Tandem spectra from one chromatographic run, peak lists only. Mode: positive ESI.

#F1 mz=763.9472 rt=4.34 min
183.1499:93 211.1463:122 263.1400:383 264.1435:75 360.1910:999 361.1954:170 382.1792:57 707.3955:158 707.8957:119 708.3996:67

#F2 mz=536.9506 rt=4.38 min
120.0824:152 129.1042:275 169.1347:184 217.1353:282 226.1563:513 240.1385:200 245.1303:161 263.1411:999 264.1454:188 326.1743:142

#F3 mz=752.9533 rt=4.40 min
211.1470:45 263.1409:470 264.1435:86 296.2003:27 308.2020:29 360.1932:999 361.1972:172 362.2016:29 409.2454:35 638.3505:36

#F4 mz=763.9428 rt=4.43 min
183.1527:156 211.1464:131 263.1415:488 264.1465:87 308.2017:61 360.1951:999 361.1972:133 382.1774:88 707.4033:204 707.8987:107

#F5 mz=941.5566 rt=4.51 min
136.0764:315 181.0974:270 197.1302:153 211.1472:155 231.1723:222 275.1062:203 292.1321:999 421.1730:610 422.1725:202 441.3082:243

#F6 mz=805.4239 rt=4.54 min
169.1356:343 183.1497:178 197.1308:146 226.1525:150 263.1414:999 338.1361:270 342.2392:170 389.1894:184 409.2108:259 437.2027:168

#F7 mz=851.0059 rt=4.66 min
169.1355:406 183.1517:195 211.1471:281 231.1727:486 338.1365:599 409.2098:595 437.2048:999 438.2060:235 441.3071:311 550.2885:282

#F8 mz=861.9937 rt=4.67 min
169.1343:309 183.1519:143 211.1468:138 231.1722:280 338.1344:291 409.2088:260 437.2038:370 649.8177:130 650.3199:168 861.9866:999

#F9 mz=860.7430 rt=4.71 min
169.1345:580 183.1504:237 211.1439:567 231.1728:530 338.1388:749 409.2099:567 437.2035:999 438.2062:315 441.3050:424 550.2894:245

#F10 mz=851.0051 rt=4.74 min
169.1348:331 211.1468:294 231.1721:534 324.2309:182 338.1356:530 409.2106:485 437.2044:999 438.2061:260 441.3073:281 550.2850:173

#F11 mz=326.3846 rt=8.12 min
184.2089:18 185.2100:7 186.2236:219 187.2280:30 326.3803:999

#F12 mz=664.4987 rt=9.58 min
207.2133:28 225.2225:27 268.2652:126 269.2678:27 299.2590:119 300.2626:33 521.4590:23 523.4720:999 524.4760:433 525.4750:63

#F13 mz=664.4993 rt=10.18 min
95.0844:34 109.1006:31 207.2124:39 268.2639:135 269.2689:25 299.2590:108 521.4581:34 523.4710:999 524.4738:403 525.4758:74

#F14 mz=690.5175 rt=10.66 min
223.0653:154 225.0461:160 281.0533:104 299.0638:172 400.9859:205 415.0358:158 418.9967:236 419.9973:113 549.4864:999 550.4905:399

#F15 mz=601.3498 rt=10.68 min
599.3274:138 601.3416:999

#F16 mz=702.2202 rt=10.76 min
223.0651:353 225.0455:186 281.0524:225 285.0109:268 299.0631:407 341.0186:179 355.0700:999 356.0712:314 357.0688:173 359.0288:433

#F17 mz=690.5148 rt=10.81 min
95.0841:54 188.1435:69 234.1510:416 251.2404:74 268.2684:47 299.2564:70 547.4772:47 549.4873:999 550.4897:449 551.4954:113

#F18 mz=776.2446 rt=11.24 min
223.0660:257 281.0530:186 285.0109:258 299.0634:451 341.0179:163 355.0706:999 356.0725:408 357.0683:219 359.0278:358 371.1014:134

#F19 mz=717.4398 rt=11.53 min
151.1151:32 193.1600:41 195.0058:76 228.1496:23 441.2163:108 442.2218:29 497.2807:999 498.2830:324 499.2854:38

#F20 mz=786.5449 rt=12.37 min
123.0915:87 124.0880:999 125.0870:95 439.2018:102 495.2610:244 496.2647:91 551.3251:282 552.3284:137 607.3918:204 608.3940:85

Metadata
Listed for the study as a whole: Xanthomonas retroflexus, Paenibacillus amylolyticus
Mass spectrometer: microTOF LC
Time: 24 h
Medium: 50% tryptic soy agar
Extract: pooled methanol, butanol and ethyl acetate
Dataset: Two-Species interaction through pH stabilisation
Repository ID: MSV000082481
